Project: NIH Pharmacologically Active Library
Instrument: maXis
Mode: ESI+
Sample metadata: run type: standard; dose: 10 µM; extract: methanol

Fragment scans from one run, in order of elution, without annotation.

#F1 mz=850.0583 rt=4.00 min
808.017=1.00 | 807.976=0.66 | 675.989=0.56 | 671.041=0.39 | 563.963=0.39 | 234.964=0.37 | 277.003=0.33 | 271.099=0.29 | 482.018=0.29 | 230.930=0.27.

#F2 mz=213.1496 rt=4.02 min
151.032=1.00 | 104.967=0.74 | 194.916=0.15.

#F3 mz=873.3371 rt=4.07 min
447.157=1.00 | 449.155=0.41 | 448.159=0.33 | 450.154=0.16 | 451.152=0.12 | 261.186=0.08 | 452.225=0.07 | 262.186=0.06 | 376.673=0.06 | 452.166=0.06.

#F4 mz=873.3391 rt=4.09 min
447.158=1.00 | 449.162=0.46 | 448.159=0.37 | 451.156=0.18 | 107.969=0.14 | 146.985=0.13 | 196.199=0.13 | 372.379=0.12 | 450.164=0.12 | 394.276=0.11.

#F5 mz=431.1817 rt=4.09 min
358.098=1.00 | 168.139=0.78 | 357.101=0.42 | 169.142=0.40 | 137.097=0.37 | 356.093=0.23 | 138.101=0.17 | 221.018=0.14 | 359.099=0.12 | 162.969=0.11.

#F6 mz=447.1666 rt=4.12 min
285.975=1.00 | 285.188=0.90 | 412.875=0.88 | 430.167=0.77 | 359.243=0.75 | 237.071=0.71 | 270.939=0.69 | 313.204=0.69 | 220.892=0.67 | 298.980=0.62.

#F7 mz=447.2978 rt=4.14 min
447.293=1.00 | 359.254=0.22 | 278.888=0.22 | 327.970=0.22 | 270.100=0.20 | 295.970=0.20 | 324.092=0.19 | 261.052=0.18 | 187.039=0.18 | 342.980=0.18.

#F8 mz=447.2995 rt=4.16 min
447.294=1.00 | 235.905=0.18 | 156.081=0.17 | 102.093=0.16 | 341.235=0.16 | 372.839=0.15 | 440.376=0.15 | 377.833=0.14 | 228.905=0.13 | 440.272=0.13.

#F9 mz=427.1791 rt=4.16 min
168.137=1.00 | 356.100=0.50 | 137.094=0.43 | 355.097=0.33 | 354.321=0.28 | 375.341=0.27 | 109.100=0.25 | 160.977=0.24 | 177.220=0.23 | 366.186=0.23.

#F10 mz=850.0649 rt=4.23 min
808.002=1.00 | 481.013=0.39 | 624.188=0.38 | 612.395=0.38 | 155.929=0.37 | 339.927=0.34 | 473.755=0.33 | 675.984=0.33 | 595.065=0.31 | 388.213=0.30.

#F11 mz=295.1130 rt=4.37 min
91.055=1.00 | 142.031=0.29 | 188.038=0.25 | 161.025=0.18 | 170.032=0.17 | 168.877=0.14 | 80.991=0.14 | 187.955=0.14 | 181.075=0.13 | 104.046=0.12.

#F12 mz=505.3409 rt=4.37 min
505.336=1.00 | 284.053=0.27 | 497.304=0.27 | 215.138=0.23 | 481.948=0.22 | 374.460=0.19 | 501.788=0.19 | 262.005=0.19 | 412.200=0.18 | 475.082=0.18.

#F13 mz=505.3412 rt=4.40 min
505.335=1.00 | 114.128=0.08 | 364.331=0.07 | 332.877=0.07 | 180.957=0.07 | 476.971=0.06 | 371.239=0.06 | 487.574=0.06 | 334.883=0.06 | 198.066=0.06.

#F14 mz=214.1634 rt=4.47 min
171.106=1.00 | 214.163=0.31 | 156.080=0.28 | 184.933=0.19 | 189.084=0.18 | 173.124=0.18 | 144.013=0.17 | 184.152=0.17 | 184.109=0.16 | 156.972=0.15.

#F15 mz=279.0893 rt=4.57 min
279.086=1.00 | 238.055=0.98 | 218.053=0.64 | 145.028=0.55 | 125.102=0.40 | 101.023=0.40 | 233.119=0.39 | 163.037=0.38 | 230.927=0.38 | 186.060=0.36.

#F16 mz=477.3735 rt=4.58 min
250.179=1.00 | 251.187=0.26 | 133.102=0.11 | 178.045=0.10 | 311.202=0.09 | 208.106=0.09 | 229.786=0.08 | 60.092=0.08 | 246.807=0.08 | 251.131=0.08.

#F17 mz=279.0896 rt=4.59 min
145.026=1.00 | 259.070=0.48 | 183.041=0.42 | 238.062=0.41 | 223.047=0.40 | 218.055=0.39 | 146.036=0.34 | 141.916=0.25 | 112.029=0.24 | 191.048=0.24.

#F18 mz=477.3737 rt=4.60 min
250.180=1.00 | 251.183=0.24 | 311.989=0.11 | 160.026=0.09 | 156.997=0.09 | 212.072=0.09 | 226.128=0.08 | 259.023=0.08 | 321.810=0.08 | 323.243=0.08.

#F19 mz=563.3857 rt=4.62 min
400.393=1.00 | 162.943=0.86 | 318.218=0.86 | 339.095=0.86 | 226.278=0.81 | 510.114=0.79 | 335.200=0.73 | 250.179=0.71 | 354.888=0.68 | 429.267=0.66.

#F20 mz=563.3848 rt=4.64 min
563.378=1.00 | 414.251=0.06 | 126.071=0.06 | 142.904=0.06 | 355.360=0.06 | 372.248=0.06 | 459.193=0.05 | 534.231=0.05 | 494.786=0.05 | 250.916=0.05.

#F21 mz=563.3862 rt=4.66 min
525.585=1.00 | 468.782=0.95 | 134.987=0.93 | 242.160=0.91 | 155.075=0.89 | 255.951=0.89 | 425.687=0.88 | 250.188=0.84 | 334.151=0.84 | 108.976=0.82.

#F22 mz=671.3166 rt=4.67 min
339.089=1.00 | 321.074=0.67 | 257.140=0.51 | 385.134=0.50 | 387.128=0.45 | 259.155=0.40 | 383.113=0.32 | 625.261=0.26 | 341.083=0.23 | 397.128=0.22.

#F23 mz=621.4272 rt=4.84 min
427.841=1.00 | 353.910=0.90 | 405.194=0.90 | 504.927=0.90 | 502.898=0.88 | 404.802=0.86 | 365.943=0.79 | 352.899=0.77 | 375.963=0.73 | 506.793=0.73.

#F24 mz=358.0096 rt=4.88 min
249.035=1.00 | 284.003=0.90 | 286.000=0.68 | 311.998=0.63 | 214.065=0.50 | 285.009=0.50 | 250.035=0.44 | 256.992=0.38 | 258.992=0.37 | 313.994=0.36.

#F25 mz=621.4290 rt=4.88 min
295.121=1.00 | 424.956=0.98 | 189.059=0.88 | 366.255=0.83 | 386.955=0.83 | 472.391=0.82 | 546.369=0.78 | 401.995=0.77 | 576.706=0.77 | 293.765=0.75.

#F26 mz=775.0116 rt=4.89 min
397.994=1.00 | 399.992=0.74 | 401.984=0.36 | 400.993=0.24 | 316.007=0.23 | 391.997=0.18 | 693.976=0.18 | 361.025=0.17 | 369.148=0.17 | 399.001=0.17.

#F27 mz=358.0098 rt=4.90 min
284.004=1.00 | 249.035=0.87 | 286.000=0.45 | 214.064=0.43 | 256.991=0.34 | 312.000=0.26 | 313.996=0.26 | 250.035=0.24 | 285.003=0.24 | 251.035=0.22.

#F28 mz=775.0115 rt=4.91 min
397.991=1.00 | 399.994=0.79 | 382.988=0.43 | 468.851=0.41 | 468.942=0.41 | 426.007=0.39 | 399.001=0.38 | 401.996=0.34 | 586.430=0.34 | 692.031=0.32.

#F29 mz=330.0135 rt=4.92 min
283.996=1.00 | 249.044=0.60 | 214.966=0.49 | 109.111=0.44 | 215.068=0.41 | 277.155=0.39 | 256.987=0.38 | 236.976=0.36 | 253.061=0.36 | 250.044=0.34.

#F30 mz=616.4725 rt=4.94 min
256.104=1.00 | 347.892=1.00 | 307.956=0.98 | 409.947=0.93 | 482.271=0.85 | 337.020=0.83 | 436.879=0.78 | 235.114=0.76 | 386.846=0.72 | 423.656=0.72.

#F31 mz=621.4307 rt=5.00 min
621.424=1.00 | 619.396=0.58 | 416.798=0.23 | 619.271=0.23 | 239.883=0.22 | 365.159=0.20 | 441.229=0.20 | 293.046=0.18 | 392.156=0.18 | 285.081=0.16.

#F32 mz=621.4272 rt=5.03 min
619.400=1.00 | 307.764=0.27 | 324.174=0.24 | 443.502=0.24 | 276.096=0.23 | 591.376=0.23 | 290.927=0.22 | 618.290=0.22 | 325.286=0.21 | 285.111=0.21.

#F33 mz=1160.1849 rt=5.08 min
239.162=1.00 | 943.975=0.44 | 944.998=0.36 | 135.006=0.25 | 866.686=0.21 | 240.120=0.18 | 515.129=0.17 | 607.048=0.17 | 912.774=0.17 | 726.733=0.16.

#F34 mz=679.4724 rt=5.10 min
176.091=1.00 | 489.197=0.93 | 377.380=0.74 | 593.003=0.69 | 148.895=0.63 | 323.769=0.62 | 677.413=0.59 | 112.008=0.56 | 373.997=0.56 | 102.069=0.53.

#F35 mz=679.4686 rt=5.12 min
679.460=1.00 | 477.775=0.02 | 172.104=0.02 | 213.114=0.02 | 257.085=0.02 | 501.609=0.02 | 374.035=0.02 | 247.103=0.02 | 515.604=0.02 | 613.336=0.02.

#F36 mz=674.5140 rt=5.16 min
437.196=1.00 | 438.197=0.47 | 360.058=0.40 | 215.179=0.39 | 384.735=0.36 | 610.132=0.36 | 299.944=0.35 | 117.088=0.33 | 546.439=0.33 | 346.965=0.32.

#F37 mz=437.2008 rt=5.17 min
437.195=1.00 | 303.121=0.22 | 154.048=0.15 | 273.118=0.15 | 119.086=0.12 | 323.240=0.12 | 155.016=0.11 | 353.079=0.11 | 140.981=0.10 | 157.896=0.10.

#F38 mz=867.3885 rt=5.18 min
453.167=1.00 | 454.170=0.40 | 455.173=0.10 | 456.172=0.10 | 437.195=0.09 | 239.230=0.08 | 323.054=0.07 | 585.097=0.07 | 365.681=0.06 | 733.774=0.06.

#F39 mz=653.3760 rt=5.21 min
437.192=1.00 | 438.198=0.42 | 132.983=0.13 | 436.206=0.13 | 48.967=0.11 | 240.152=0.10 | 243.289=0.10 | 256.043=0.10 | 487.785=0.10 | 241.761=0.10.

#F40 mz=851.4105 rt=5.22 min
437.193=1.00 | 438.198=0.32 | 439.198=0.11 | 808.002=0.04 | 346.106=0.03 | 293.687=0.03 | 311.357=0.03 | 440.207=0.03 | 194.106=0.03 | 383.432=0.03.

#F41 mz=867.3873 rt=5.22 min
453.168=1.00 | 454.169=0.34 | 455.165=0.19 | 437.192=0.18 | 438.233=0.10 | 283.192=0.08 | 455.265=0.08 | 268.967=0.08 | 390.460=0.07 | 505.889=0.07.

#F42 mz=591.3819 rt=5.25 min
591.381=1.00 | 591.375=0.35 | 355.071=0.27 | 323.064=0.23 | 461.105=0.23 | 260.007=0.22 | 565.998=0.20 | 368.880=0.19 | 503.528=0.18 | 265.125=0.17.

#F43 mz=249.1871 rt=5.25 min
184.955=1.00 | 212.144=1.00 | 136.993=0.94 | 145.995=0.94 | 93.058=0.87 | 208.962=0.87 | 142.082=0.77 | 140.908=0.66 | 177.984=0.66 | 145.104=0.64.

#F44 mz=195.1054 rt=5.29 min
121.030=1.00 | 174.989=0.97 | 149.062=0.43 | 115.057=0.42 | 128.060=0.41 | 136.069=0.37 | 156.957=0.35 | 134.936=0.34 | 95.052=0.30 | 140.040=0.16.

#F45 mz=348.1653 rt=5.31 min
91.057=1.00 | 236.896=0.67 | 123.915=0.59 | 273.115=0.58 | 200.074=0.57 | 223.857=0.57 | 238.191=0.54 | 252.953=0.54 | 288.133=0.54 | 121.091=0.50.

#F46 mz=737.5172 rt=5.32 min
643.742=1.00 | 213.111=0.98 | 429.300=0.90 | 256.936=0.81 | 254.889=0.78 | 275.967=0.78 | 488.357=0.75 | 437.189=0.73 | 265.975=0.71 | 459.001=0.71.

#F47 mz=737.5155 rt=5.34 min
613.682=1.00 | 322.156=0.86 | 449.651=0.78 | 282.900=0.75 | 591.957=0.73 | 135.958=0.69 | 381.198=0.69 | 431.707=0.69 | 717.903=0.68 | 233.116=0.66.

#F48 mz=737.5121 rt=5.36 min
437.201=1.00 | 667.323=0.75 | 192.954=0.69 | 389.245=0.67 | 694.394=0.67 | 735.133=0.66 | 163.110=0.64 | 422.805=0.63 | 636.817=0.63 | 437.169=0.62.

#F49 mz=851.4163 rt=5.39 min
437.194=1.00 | 807.999=0.57 | 438.195=0.29 | 92.034=0.21 | 563.973=0.21 | 220.939=0.19 | 393.245=0.19 | 440.201=0.19 | 301.134=0.18 | 437.965=0.17.

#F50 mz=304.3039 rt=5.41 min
212.236=1.00 | 91.056=0.64 | 302.281=0.55 | 101.954=0.38 | 158.928=0.37 | 172.938=0.36 | 213.242=0.34 | 90.028=0.32 | 122.831=0.32 | 203.132=0.32.

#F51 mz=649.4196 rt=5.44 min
649.420=1.00 | 603.396=0.58 | 545.365=0.46 | 428.504=0.34 | 139.074=0.31 | 631.359=0.31 | 442.819=0.29 | 372.010=0.29 | 604.386=0.28 | 345.857=0.27.

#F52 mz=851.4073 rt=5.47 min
437.192=1.00 | 438.195=0.39 | 807.987=0.31 | 517.178=0.11 | 239.246=0.11 | 491.312=0.10 | 809.035=0.10 | 146.999=0.10 | 696.988=0.10 | 135.001=0.09.

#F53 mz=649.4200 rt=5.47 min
545.426=1.00 | 545.367=0.66 | 507.493=0.58 | 605.419=0.56 | 189.029=0.54 | 400.835=0.52 | 485.336=0.49 | 502.724=0.49 | 287.056=0.47 | 343.172=0.45.

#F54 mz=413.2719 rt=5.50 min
119.083=1.00 | 308.271=0.56 | 217.034=0.55 | 297.025=0.55 | 229.032=0.53 | 261.222=0.49 | 325.972=0.49 | 176.020=0.48 | 133.062=0.47 | 314.155=0.47.

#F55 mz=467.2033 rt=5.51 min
263.147=1.00 | 277.160=0.85 | 147.085=0.45 | 176.096=0.43 | 148.083=0.41 | 121.970=0.40 | 117.073=0.38 | 171.079=0.37 | 286.892=0.37 | 277.199=0.35.

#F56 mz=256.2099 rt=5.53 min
171.105=1.00 | 256.207=0.99 | 156.081=0.34 | 170.094=0.34 | 184.113=0.30 | 157.083=0.26 | 99.002=0.26 | 89.908=0.22 | 105.083=0.22 | 207.850=0.20.

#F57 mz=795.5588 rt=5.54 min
795.555=1.00 | 443.901=0.34 | 602.014=0.32 | 245.923=0.31 | 545.845=0.30 | 256.139=0.30 | 432.829=0.28 | 694.668=0.28 | 287.101=0.26 | 135.008=0.24.

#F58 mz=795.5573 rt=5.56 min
535.114=1.00 | 266.813=0.88 | 538.070=0.88 | 566.960=0.88 | 259.947=0.86 | 475.863=0.86 | 409.082=0.80 | 446.866=0.80 | 422.290=0.76 | 298.110=0.74.

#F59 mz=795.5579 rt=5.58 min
795.546=1.00 | 499.779=0.36 | 631.340=0.29 | 602.038=0.26 | 403.986=0.24 | 299.200=0.24 | 432.804=0.24 | 547.766=0.23 | 520.728=0.23 | 436.006=0.22.

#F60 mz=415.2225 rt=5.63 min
133.065=1.00 | 137.142=0.21 | 95.058=0.20 | 105.071=0.19 | 113.061=0.19 | 133.099=0.19 | 300.855=0.17 | 119.089=0.17 | 120.046=0.17 | 115.960=0.16.

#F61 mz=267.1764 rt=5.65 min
98.985=1.00 | 117.118=0.11 | 184.111=0.10 | 161.017=0.10 | 98.099=0.08 | 76.914=0.08 | 205.050=0.08 | 116.948=0.08 | 127.002=0.08 | 154.941=0.08.

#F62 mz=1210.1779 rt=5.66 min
289.155=1.00 | 233.091=0.22 | 290.150=0.13 | 265.012=0.12 | 476.788=0.11 | 851.828=0.10 | 901.607=0.10 | 307.159=0.09 | 759.205=0.09 | 234.083=0.09.

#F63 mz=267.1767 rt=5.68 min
98.985=1.00 | 185.120=0.14 | 197.993=0.11 | 152.044=0.10 | 200.937=0.10 | 237.135=0.09 | 47.032=0.09 | 48.016=0.09 | 82.062=0.09 | 94.036=0.09.

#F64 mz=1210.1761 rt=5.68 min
289.152=1.00 | 290.161=0.35 | 247.739=0.31 | 158.968=0.30 | 764.281=0.30 | 177.022=0.28 | 847.355=0.28 | 307.152=0.27 | 788.912=0.26 | 880.936=0.26.

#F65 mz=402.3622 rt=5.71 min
283.261=1.00 | 284.267=0.38 | 254.152=0.22 | 288.846=0.19 | 346.020=0.17 | 339.223=0.15 | 196.141=0.15 | 102.093=0.15 | 111.114=0.15 | 158.074=0.15.

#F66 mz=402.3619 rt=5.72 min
283.258=1.00 | 284.269=0.46 | 287.232=0.40 | 225.112=0.34 | 336.856=0.33 | 341.235=0.32 | 163.097=0.29 | 240.108=0.28 | 275.121=0.28 | 200.871=0.27.

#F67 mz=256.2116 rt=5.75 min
170.093=1.00 | 171.103=1.00 | 184.117=0.84 | 105.077=0.60 | 115.049=0.54 | 230.915=0.53 | 165.070=0.49 | 78.091=0.47 | 152.142=0.43 | 139.095=0.42.

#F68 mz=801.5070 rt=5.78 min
526.174=1.00 | 412.991=0.94 | 392.014=0.87 | 146.002=0.85 | 386.869=0.81 | 407.182=0.81 | 454.801=0.79 | 562.037=0.70 | 408.200=0.66 | 450.854=0.66.

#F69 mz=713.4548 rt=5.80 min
259.122=1.00 | 287.143=1.00 | 303.151=0.94 | 569.322=0.80 | 65.925=0.78 | 156.081=0.78 | 711.390=0.77 | 273.164=0.72 | 158.968=0.69 | 406.417=0.69.

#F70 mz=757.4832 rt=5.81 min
757.472=1.00 | 421.230=0.38 | 470.814=0.34 | 279.140=0.34 | 481.554=0.31 | 507.264=0.31 | 403.229=0.31 | 408.180=0.29 | 409.182=0.29 | 754.972=0.29.

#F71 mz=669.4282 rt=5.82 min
669.421=1.00 | 317.157=0.06 | 155.070=0.06 | 239.042=0.06 | 434.308=0.06 | 518.188=0.05 | 648.812=0.05 | 200.096=0.05 | 137.072=0.05 | 315.178=0.05.

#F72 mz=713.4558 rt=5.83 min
307.188=1.00 | 243.118=0.87 | 377.238=0.81 | 373.166=0.76 | 426.796=0.76 | 226.943=0.74 | 200.105=0.70 | 392.862=0.70 | 431.984=0.70 | 368.078=0.69.

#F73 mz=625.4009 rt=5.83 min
157.092=1.00 | 227.129=0.88 | 199.088=0.85 | 189.097=0.77 | 155.064=0.74 | 260.197=0.69 | 315.168=0.69 | 567.140=0.68 | 218.076=0.66 | 457.271=0.66.

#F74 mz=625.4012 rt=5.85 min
271.141=1.00 | 48.915=0.92 | 563.175=0.81 | 375.189=0.71 | 410.891=0.69 | 508.295=0.68 | 67.928=0.67 | 420.777=0.67 | 391.195=0.65 | 200.105=0.64.

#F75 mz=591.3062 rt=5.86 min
307.145=1.00 | 157.949=0.25 | 402.383=0.23 | 186.993=0.20 | 426.776=0.19 | 589.277=0.18 | 255.159=0.18 | 472.742=0.18 | 356.197=0.17 | 294.933=0.16.

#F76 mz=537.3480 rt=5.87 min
303.145=1.00 | 199.096=0.79 | 215.087=0.71 | 112.050=0.65 | 188.078=0.64 | 358.326=0.64 | 316.169=0.62 | 337.909=0.61 | 147.084=0.60 | 243.115=0.60.

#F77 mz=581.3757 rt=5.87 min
259.116=1.00 | 466.819=0.90 | 127.036=0.84 | 313.869=0.84 | 226.030=0.77 | 203.915=0.74 | 299.193=0.72 | 292.950=0.70 | 405.246=0.70 | 523.292=0.66.

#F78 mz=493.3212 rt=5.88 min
493.317=1.00 | 149.060=0.09 | 233.092=0.08 | 478.241=0.08 | 250.179=0.08 | 224.131=0.08 | 276.106=0.08 | 127.038=0.07 | 340.082=0.07 | 232.096=0.07.

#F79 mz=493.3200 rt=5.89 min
149.135=1.00 | 107.053=0.78 | 365.151=0.78 | 217.057=0.69 | 259.998=0.69 | 200.088=0.67 | 419.146=0.67 | 170.999=0.63 | 471.562=0.63 | 386.771=0.61.

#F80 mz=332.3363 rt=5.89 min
240.266=1.00 | 233.898=0.42 | 198.904=0.38 | 121.016=0.38 | 230.988=0.36 | 127.013=0.33 | 140.991=0.33 | 263.088=0.32 | 140.915=0.29 | 219.952=0.28.

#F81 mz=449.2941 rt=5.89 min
156.058=1.00 | 388.248=1.00 | 137.963=0.93 | 280.079=0.91 | 300.955=0.91 | 401.146=0.91 | 405.171=0.91 | 419.177=0.91 | 258.978=0.87 | 318.253=0.87.

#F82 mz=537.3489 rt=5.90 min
135.003=1.00 | 535.314=0.89 | 534.852=0.82 | 176.078=0.79 | 273.138=0.79 | 446.021=0.77 | 357.167=0.76 | 133.914=0.71 | 234.153=0.66 | 453.953=0.65.

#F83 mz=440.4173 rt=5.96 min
283.265=1.00 | 340.320=0.78 | 341.327=0.37 | 102.094=0.21 | 284.265=0.17 | 110.093=0.15 | 342.308=0.13 | 381.257=0.13 | 123.120=0.12 | 280.282=0.12.

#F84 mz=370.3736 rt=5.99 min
142.159=1.00 | 100.112=0.57 | 202.179=0.32 | 101.119=0.17 | 143.168=0.12 | 55.913=0.09 | 313.326=0.09 | 97.100=0.09 | 150.988=0.09 | 195.019=0.08.

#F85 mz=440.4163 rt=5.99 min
283.263=1.00 | 300.291=0.54 | 340.319=0.52 | 341.318=0.41 | 145.046=0.37 | 103.091=0.36 | 301.279=0.33 | 79.100=0.33 | 95.087=0.30 | 147.084=0.30.

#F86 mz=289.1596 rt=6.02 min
132.089=1.00 | 242.080=0.51 | 181.032=0.50 | 124.092=0.42 | 121.882=0.40 | 261.135=0.37 | 275.144=0.35 | 149.924=0.34 | 60.995=0.33 | 127.889=0.33.

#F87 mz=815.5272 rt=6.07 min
230.084=1.00 | 457.075=0.89 | 625.074=0.77 | 414.169=0.74 | 704.183=0.74 | 463.805=0.72 | 640.740=0.72 | 129.987=0.70 | 638.978=0.61 | 753.348=0.61.

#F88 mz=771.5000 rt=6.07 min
768.021=1.00 | 435.217=0.84 | 117.094=0.81 | 472.318=0.81 | 601.437=0.75 | 158.966=0.70 | 185.076=0.70 | 287.134=0.67 | 520.891=0.67 | 265.949=0.62.

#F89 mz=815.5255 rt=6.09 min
484.055=1.00 | 388.283=0.98 | 133.974=0.82 | 403.785=0.82 | 175.033=0.79 | 173.043=0.75 | 384.188=0.71 | 418.229=0.71 | 537.404=0.71 | 773.336=0.71.

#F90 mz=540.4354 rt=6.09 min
340.321=1.00 | 283.267=0.80 | 341.322=0.54 | 123.117=0.38 | 102.092=0.33 | 339.971=0.30 | 114.912=0.27 | 284.259=0.27 | 190.946=0.24 | 245.894=0.24.

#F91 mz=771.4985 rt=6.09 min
771.487=1.00 | 685.385=0.11 | 317.235=0.10 | 257.149=0.10 | 445.738=0.09 | 446.058=0.09 | 446.238=0.09 | 497.498=0.09 | 570.813=0.08 | 737.660=0.08.

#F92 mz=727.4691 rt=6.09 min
727.459=1.00 | 641.356=0.12 | 243.947=0.06 | 199.089=0.06 | 233.183=0.06 | 685.405=0.06 | 725.939=0.06 | 238.120=0.06 | 227.123=0.05 | 335.148=0.05.

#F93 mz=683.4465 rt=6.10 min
301.143=1.00 | 419.232=0.92 | 435.229=0.63 | 496.265=0.63 | 197.047=0.60 | 103.014=0.59 | 287.147=0.59 | 291.239=0.58 | 679.446=0.58 | 333.107=0.57.

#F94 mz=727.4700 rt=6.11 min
641.344=1.00 | 690.921=0.86 | 463.239=0.85 | 530.465=0.83 | 155.073=0.80 | 183.105=0.76 | 357.204=0.76 | 215.106=0.73 | 188.061=0.70 | 169.081=0.69.

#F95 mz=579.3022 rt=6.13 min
301.140=1.00 | 302.139=0.26 | 123.122=0.10 | 305.176=0.09 | 288.924=0.08 | 297.080=0.08 | 206.106=0.08 | 308.889=0.08 | 472.798=0.08 | 245.080=0.08.

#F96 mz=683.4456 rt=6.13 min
391.179=1.00 | 259.109=0.94 | 257.152=0.79 | 597.328=0.75 | 350.700=0.70 | 145.075=0.69 | 668.393=0.68 | 147.995=0.65 | 426.167=0.62 | 112.043=0.58.

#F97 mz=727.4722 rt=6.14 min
685.450=1.00 | 454.984=0.99 | 390.109=0.83 | 214.114=0.69 | 428.088=0.68 | 463.253=0.68 | 317.157=0.65 | 604.922=0.64 | 614.022=0.62 | 175.099=0.61.

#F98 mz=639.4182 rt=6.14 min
553.302=1.00 | 287.146=0.70 | 554.302=0.66 | 171.064=0.64 | 127.037=0.58 | 301.139=0.43 | 363.128=0.42 | 597.140=0.40 | 271.141=0.39 | 509.745=0.37.

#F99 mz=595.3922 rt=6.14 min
509.246=1.00 | 509.274=0.86 | 127.042=0.62 | 156.080=0.61 | 141.050=0.57 | 425.945=0.55 | 155.068=0.54 | 537.349=0.54 | 295.199=0.48 | 81.915=0.46.

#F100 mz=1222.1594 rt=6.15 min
301.142=1.00 | 302.143=0.37 | 892.539=0.23 | 547.328=0.22 | 1042.668=0.20 | 945.025=0.19 | 790.007=0.19 | 399.167=0.18 | 460.827=0.18 | 728.521=0.18.

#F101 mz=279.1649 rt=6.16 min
149.024=1.00 | 121.026=0.29 | 218.976=0.18 | 132.044=0.17 | 141.182=0.17 | 166.118=0.17 | 252.163=0.17 | 195.915=0.17 | 263.136=0.17 | 162.975=0.16.

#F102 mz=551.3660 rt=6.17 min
465.237=1.00 | 156.072=0.77 | 465.264=0.74 | 199.096=0.59 | 243.121=0.55 | 155.063=0.53 | 253.153=0.53 | 322.335=0.51 | 434.959=0.51 | 138.980=0.49.

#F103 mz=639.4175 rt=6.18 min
227.132=1.00 | 286.063=0.79 | 391.197=0.66 | 335.779=0.61 | 218.088=0.57 | 553.993=0.57 | 232.080=0.51 | 419.199=0.51 | 621.675=0.51 | 553.301=0.49.

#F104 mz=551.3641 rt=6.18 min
215.088=1.00 | 199.096=0.69 | 287.138=0.66 | 264.947=0.60 | 246.925=0.59 | 384.083=0.55 | 127.040=0.54 | 400.059=0.54 | 465.242=0.54 | 153.876=0.53.

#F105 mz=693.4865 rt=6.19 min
271.197=1.00 | 475.824=0.91 | 301.152=0.89 | 545.370=0.85 | 165.094=0.83 | 525.277=0.81 | 579.137=0.81 | 413.261=0.80 | 653.891=0.80 | 336.071=0.78.

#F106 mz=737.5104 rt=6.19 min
737.503=1.00 | 420.198=0.24 | 370.748=0.23 | 441.070=0.23 | 379.359=0.20 | 372.940=0.19 | 444.827=0.19 | 636.320=0.19 | 735.311=0.18 | 372.148=0.17.

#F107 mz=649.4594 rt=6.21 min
482.293=1.00 | 586.132=0.80 | 282.904=0.78 | 520.515=0.78 | 521.505=0.78 | 161.971=0.77 | 359.658=0.73 | 537.516=0.73 | 479.674=0.72 | 481.279=0.72.

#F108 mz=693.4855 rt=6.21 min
420.186=1.00 | 252.151=0.98 | 285.000=0.93 | 441.233=0.85 | 469.033=0.84 | 528.391=0.78 | 441.835=0.73 | 340.945=0.71 | 246.897=0.69 | 371.161=0.67.

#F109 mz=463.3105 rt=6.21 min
377.205=1.00 | 224.849=0.85 | 401.218=0.83 | 199.094=0.79 | 392.208=0.79 | 329.030=0.77 | 410.197=0.77 | 461.370=0.74 | 149.934=0.72 | 401.174=0.66.

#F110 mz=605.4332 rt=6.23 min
315.189=1.00 | 476.110=0.62 | 438.253=0.51 | 291.875=0.50 | 178.122=0.46 | 216.020=0.45 | 528.134=0.44 | 603.860=0.44 | 602.272=0.41 | 96.998=0.40.

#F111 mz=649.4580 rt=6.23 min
478.175=1.00 | 246.919=0.98 | 125.990=0.96 | 218.070=0.94 | 521.982=0.84 | 341.231=0.80 | 171.012=0.76 | 446.192=0.74 | 232.029=0.72 | 292.909=0.72.

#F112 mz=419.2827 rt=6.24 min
419.280=1.00 | 297.083=0.18 | 243.140=0.18 | 288.048=0.18 | 333.191=0.17 | 309.036=0.16 | 172.978=0.15 | 218.891=0.15 | 293.144=0.15 | 175.002=0.14.

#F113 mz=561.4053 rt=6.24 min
249.987=1.00 | 437.503=0.97 | 283.282=0.89 | 233.152=0.81 | 391.195=0.79 | 475.455=0.79 | 533.481=0.79 | 393.206=0.74 | 367.212=0.73 | 315.214=0.71.

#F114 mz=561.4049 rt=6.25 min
393.207=1.00 | 260.961=0.60 | 293.093=0.54 | 220.035=0.52 | 261.132=0.52 | 558.085=0.48 | 549.285=0.47 | 210.914=0.46 | 465.178=0.45 | 95.007=0.43.

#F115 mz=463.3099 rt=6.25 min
248.774=1.00 | 419.174=1.00 | 339.022=0.94 | 250.100=0.90 | 283.885=0.90 | 331.221=0.88 | 437.328=0.85 | 127.038=0.83 | 202.890=0.83 | 236.048=0.83.

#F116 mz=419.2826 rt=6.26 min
347.295=1.00 | 326.788=0.97 | 236.253=0.88 | 328.377=0.85 | 228.102=0.79 | 67.082=0.78 | 383.167=0.78 | 181.112=0.72 | 189.086=0.72 | 239.871=0.72.

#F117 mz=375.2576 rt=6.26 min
279.969=1.00 | 146.101=0.95 | 222.136=0.95 | 171.080=0.88 | 257.919=0.88 | 207.925=0.86 | 213.056=0.83 | 122.060=0.78 | 333.718=0.76 | 315.200=0.72.

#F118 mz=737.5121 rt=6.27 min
737.504=1.00 | 223.145=0.22 | 486.195=0.21 | 370.169=0.21 | 133.986=0.20 | 399.855=0.20 | 647.418=0.19 | 403.985=0.18 | 238.065=0.18 | 514.777=0.18.
